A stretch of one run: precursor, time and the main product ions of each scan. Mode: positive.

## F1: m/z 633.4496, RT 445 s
[575.407 1];[591.381 1];[631.419 1];[633.451 100]

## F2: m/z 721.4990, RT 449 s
[133.088 1];[367.192 1];[663.466 1];[718.433 1];[719.449 1];[721.502 100]

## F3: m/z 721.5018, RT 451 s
[133.086 1];[142.938 1];[177.115 1];[367.194 1];[407.177 1];[663.450 1];[664.459 1];[718.459 1];[719.382 1];[719.427 2];[719.485 1];[721.501 100]

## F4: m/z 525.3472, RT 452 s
[89.062 2];[133.086 3];[327.199 2];[457.315 1];[522.343 2];[525.347 100]

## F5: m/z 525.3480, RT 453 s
[89.059 6];[133.085 3];[327.201 2];[522.342 2];[522.838 2];[525.347 100]

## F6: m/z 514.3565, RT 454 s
[193.121 35];[347.234 28];[389.252 72];[397.274 55];[399.286 67];[400.288 25];[409.185 24];[443.314 30];[444.331 24];[447.295 34];[457.328 38];[505.332 33];[511.324 100];[511.826 76];[512.350 28]

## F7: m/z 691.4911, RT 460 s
[227.127 2];[337.102 2];[633.460 1];[688.455 1];[689.364 1];[689.466 4];[689.911 1];[691.490 100]

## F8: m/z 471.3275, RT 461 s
[95.091 3];[469.321 9];[471.328 100]

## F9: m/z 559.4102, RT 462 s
[339.250 1];[487.363 1];[489.279 1];[523.299 1];[557.342 2];[559.413 100]

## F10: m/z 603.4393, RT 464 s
[263.163 1];[487.363 1];[601.233 1];[601.370 2];[601.418 3];[603.440 100]

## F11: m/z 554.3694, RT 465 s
[551.349 1];[551.637 1];[551.865 1];[554.369 100]

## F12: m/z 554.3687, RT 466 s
[123.119 1];[517.329 2];[551.371 1];[551.620 1];[554.368 100]

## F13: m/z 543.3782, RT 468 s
[99.081 45];[117.093 61];[175.131 41];[233.173 47];[255.156 79];[313.202 36];[331.214 51];[389.250 100];[401.236 33];[447.300 66];[505.331 91];[506.333 32];[540.346 34];[541.342 80];[543.378 78]

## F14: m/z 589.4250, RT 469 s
[81.072 1];[157.102 2];[393.353 2];[411.361 100];[412.364 26];[413.367 3];[429.373 4];[430.374 1];[589.425 20]

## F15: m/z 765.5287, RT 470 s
[411.356 2];[762.514 1];[763.495 3];[765.529 100]

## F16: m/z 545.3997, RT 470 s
[163.076 1];[337.104 2];[389.250 2];[445.275 1];[447.289 3];[448.294 1];[505.322 2];[543.350 2];[543.384 2];[545.399 100]

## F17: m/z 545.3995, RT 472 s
[97.104 2];[121.065 2];[447.289 2];[543.324 3];[543.387 2];[545.399 100]

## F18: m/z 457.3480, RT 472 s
[151.004 1];[161.134 2];[169.012 3];[197.008 4];[215.015 1];[215.141 2];[455.345 2];[457.348 100]

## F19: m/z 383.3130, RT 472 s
[95.007 5];[111.039 27];[127.032 8];[129.049 17];[145.043 18];[347.289 7];[363.316 14];[381.328 100];[383.313 74]

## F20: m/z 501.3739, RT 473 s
[498.283 2];[498.375 2];[499.375 29];[501.375 100]

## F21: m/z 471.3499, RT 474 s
[135.117 8];[163.151 9];[202.965 10];[238.152 8];[251.047 99];[259.037 10];[307.107 76];[308.116 12];[315.094 12];[363.173 100];[368.348 13];[369.313 9];[389.170 16];[390.174 9];[411.328 33];[419.236 9];[453.331 8];[468.435 10]

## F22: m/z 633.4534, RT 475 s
[129.017 4];[337.099 1];[345.234 1];[451.355 1];[453.367 2];[454.380 1];[519.261 1];[615.454 1];[630.388 1];[630.427 1];[631.415 10];[633.451 100]

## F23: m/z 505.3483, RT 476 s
[101.060 3];[502.375 11];[503.335 6];[503.379 5];[505.348 100]

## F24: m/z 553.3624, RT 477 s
[494.246 4];[515.329 4];[550.380 19];[551.318 5];[551.372 7];[553.362 100]

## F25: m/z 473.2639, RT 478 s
[123.082 7];[139.005 7];[157.011 7];[207.104 10];[217.159 8];[251.048 73];[252.055 9];[307.111 64];[315.098 9];[343.126 9];[363.171 68];[364.177 15];[389.167 13];[417.201 18];[471.329 100];[471.363 65];[473.264 63]

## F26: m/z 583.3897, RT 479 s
[167.034 1];[177.133 1];[365.135 2];[399.305 1];[455.986 1];[558.013 2];[581.293 2];[581.397 2];[583.390 100]

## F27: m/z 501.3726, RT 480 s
[261.111 3];[498.285 4];[498.358 3];[499.370 16];[501.371 100]

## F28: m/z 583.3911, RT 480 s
[217.125 1];[463.212 1];[558.010 1];[581.331 1];[581.394 2];[583.389 100]

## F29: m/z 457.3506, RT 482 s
[135.115 7];[159.118 5];[411.326 4];[455.312 5];[455.351 11];[457.350 100]

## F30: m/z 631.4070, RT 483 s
[297.025 4];[335.218 3];[514.389 3];[628.410 3];[629.354 4];[629.399 6];[629.447 9];[631.413 100]

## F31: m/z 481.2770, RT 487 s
[80.950 3];[425.218 10];[426.217 4];[479.353 8];[481.277 100]

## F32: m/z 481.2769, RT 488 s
[425.213 14];[443.311 3];[479.335 3];[481.276 100]

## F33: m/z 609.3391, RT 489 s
[607.319 16];[607.417 7];[609.338 100]

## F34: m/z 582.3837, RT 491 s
[177.128 3];[180.992 6];[244.984 5];[262.995 11];[319.055 2];[558.016 3];[579.377 2];[582.384 100]

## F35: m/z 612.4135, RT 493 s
[179.065 1];[203.019 1];[269.136 2];[283.261 3];[317.175 2];[381.708 1];[609.340 14];[609.414 2];[609.842 2];[610.344 9];[612.412 100]

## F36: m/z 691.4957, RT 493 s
[261.109 1];[277.219 1];[337.100 1];[403.149 1];[688.493 2];[689.357 1];[689.447 2];[691.496 100]

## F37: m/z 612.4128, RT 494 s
[133.105 1];[195.066 1];[209.059 1];[259.038 1];[269.134 1];[283.267 1];[295.078 1];[315.099 1];[317.170 3];[609.338 12];[609.852 1];[610.337 7];[612.412 100]

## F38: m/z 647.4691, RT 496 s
[185.998 5];[195.101 6];[250.117 6];[267.108 5];[308.144 6];[309.148 5];[310.161 21];[311.156 7];[312.177 5];[313.171 5];[317.169 5];[327.168 6];[329.172 7];[331.177 8];[337.105 43];[342.140 5];[347.187 8];[349.192 7];[351.221 6];[612.417 5];[612.909 6];[644.470 8];[645.379 5];[645.436 17];[647.467 100]

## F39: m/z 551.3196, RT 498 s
[295.198 1];[313.202 1];[393.200 1];[421.187 1];[449.254 10];[450.255 3];[451.268 7];[452.266 1];[477.247 14];[478.243 2];[493.240 2];[495.254 7];[496.272 2];[519.305 1];[548.363 1];[549.303 6];[551.319 100]

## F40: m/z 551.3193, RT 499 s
[311.292 1];[393.194 2];[421.185 1];[449.251 11];[450.254 2];[451.268 7];[477.249 12];[478.247 3];[493.243 1];[495.257 6];[496.262 1];[519.303 3];[520.323 1];[549.299 3];[551.319 100]

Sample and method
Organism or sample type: Homo sapiens
Mass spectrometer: maXis
Treatment: after probiotic supplement
Clinical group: pregnant
Material: rectal swab
Method: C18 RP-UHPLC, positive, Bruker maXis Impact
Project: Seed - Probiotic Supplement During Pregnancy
